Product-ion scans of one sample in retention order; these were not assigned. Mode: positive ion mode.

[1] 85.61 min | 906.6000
strong (>30%): 577.931 605.649 606.773 607.569 770.700 821.598 889.894
medium (5-30%): 286.929 579.647 646.737

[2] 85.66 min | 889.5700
strong (>30%): 283.047 629.631 758.682 872.602
medium (5-30%): 283.967 505.310 607.652 616.517 628.824 804.485

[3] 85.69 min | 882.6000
strong (>30%): 599.539 600.540 622.538
medium (5-30%): 287.018 579.664 581.508 623.509 625.566 795.630 864.867

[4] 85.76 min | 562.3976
strong (>30%): 420.265 514.522 526.766 544.727 545.410 554.093
medium (5-30%): 136.091 348.396 532.517 536.007

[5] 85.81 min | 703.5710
strong (>30%): 183.992
medium (5-30%): 364.313 365.293 685.615
weak (<5%): 339.412 340.321 605.691 686.719 695.298 703.562

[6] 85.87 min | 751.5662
strong (>30%): 364.288 365.283 388.325 390.286 610.631 733.670
medium (5-30%): 387.342 391.300 392.459 627.657

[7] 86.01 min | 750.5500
strong (>30%): 364.289 387.392 390.264
medium (5-30%): 359.325 361.361 392.376 609.521 626.548 707.727 732.487

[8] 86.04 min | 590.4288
strong (>30%): 573.407
medium (5-30%): 572.509
weak (<5%): 236.204 255.267 265.297 317.158 321.301 485.552 530.691 558.786

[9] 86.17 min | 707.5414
strong (>30%): 184.049
medium (5-30%): 184.997 581.531 689.385
weak (<5%): 241.043 582.402 592.573 648.549 649.566 690.642

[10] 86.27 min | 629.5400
strong (>30%): 341.285 342.259
medium (5-30%): 271.176 289.313 343.285 345.212
weak (<5%): 173.050 201.208 267.273 573.543

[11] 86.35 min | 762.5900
strong (>30%): 183.995
medium (5-30%): 185.065 577.612
weak (<5%): 186.099 476.349 506.409 621.567 719.614 727.437 744.674

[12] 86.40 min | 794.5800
strong (>30%): 184.117 521.572 523.638 549.552 653.611 735.651
medium (5-30%): 457.309 535.547 776.593 777.633

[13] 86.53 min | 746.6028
strong (>30%): 184.021 605.588
medium (5-30%): 703.521 704.552
weak (<5%): 184.974 482.331 603.663 606.635 624.578 729.584

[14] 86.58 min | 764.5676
strong (>30%): 493.488 623.605
medium (5-30%): 184.099 185.115 328.254 521.461 579.686 705.768 721.469 747.532

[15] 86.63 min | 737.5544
strong (>30%): 263.322 663.544 719.833
medium (5-30%): 175.018 301.215 547.205 591.659 597.544 613.489 720.545

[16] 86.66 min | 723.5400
strong (>30%): 599.607
medium (5-30%): 249.232 364.308 365.303 577.808 597.423 625.572 664.572 705.645 706.557

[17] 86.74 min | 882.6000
strong (>30%): 287.013 580.595 599.495 600.560 622.458 623.414
medium (5-30%): 283.013 581.579 621.501 797.611

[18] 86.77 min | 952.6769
strong (>30%): 605.693 628.544 653.676 710.706 816.716 821.654 867.674 935.820
medium (5-30%): 692.620 893.695

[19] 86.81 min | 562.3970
strong (>30%): 502.237 544.594
medium (5-30%): 279.269 320.224 436.833 461.450 475.085 521.007 526.546 545.426

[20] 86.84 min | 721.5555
strong (>30%): 184.050 595.370 606.462 704.525
medium (5-30%): 185.023 580.547 596.416 597.571 661.514 721.547

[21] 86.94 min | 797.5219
strong (>30%): 459.268
medium (5-30%): 441.335 524.533 663.543 738.570 779.568
weak (<5%): 184.117 339.357 460.317 552.612

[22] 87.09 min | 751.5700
strong (>30%): 364.273 365.331 388.214 390.312 391.267 627.693 733.633
medium (5-30%): 361.272 392.446 708.487

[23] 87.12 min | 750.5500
strong (>30%): 364.236 387.283 390.329 732.657
medium (5-30%): 361.349 365.293 392.269 609.610 626.583 707.527

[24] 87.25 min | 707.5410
strong (>30%): 184.065
medium (5-30%): 185.017 469.457 479.494 522.357 572.145 583.622 592.481 689.613 695.633

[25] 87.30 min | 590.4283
strong (>30%): 573.462
medium (5-30%): 530.655 572.792
weak (<5%): 207.116 265.163 290.259 409.348 489.528 508.047 571.864

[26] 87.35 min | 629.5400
strong (>30%): 341.291 342.344 345.269
medium (5-30%): 267.254 271.195 289.166 343.332
weak (<5%): 203.070 327.268 612.491

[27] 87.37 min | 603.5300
strong (>30%): 265.218 603.534
medium (5-30%): 163.075 247.249 263.331 266.224 319.310 321.276 341.310 529.476

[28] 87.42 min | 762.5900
strong (>30%): 183.991
medium (5-30%): 185.080 185.991 577.544 621.548
weak (<5%): 378.378 498.387 505.470 719.535 745.719

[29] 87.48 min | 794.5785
strong (>30%): 183.983 457.218 523.470 549.646 653.659 735.617
medium (5-30%): 551.555 614.723 776.909 777.623

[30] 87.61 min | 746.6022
strong (>30%): 184.026 605.655
medium (5-30%): 184.916 703.548
weak (<5%): 506.288 604.542 606.693 649.582 728.698 729.617

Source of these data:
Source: Homo sapiens
Acquired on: LTQ Orbitrap Velos
Preparation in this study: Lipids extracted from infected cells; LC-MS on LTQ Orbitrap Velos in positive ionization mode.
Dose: MOI 5
Time: 72 h post-infection
Method: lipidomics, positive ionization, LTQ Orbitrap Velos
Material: cells
Strain: 2B4
Treatment: mock infection
Title: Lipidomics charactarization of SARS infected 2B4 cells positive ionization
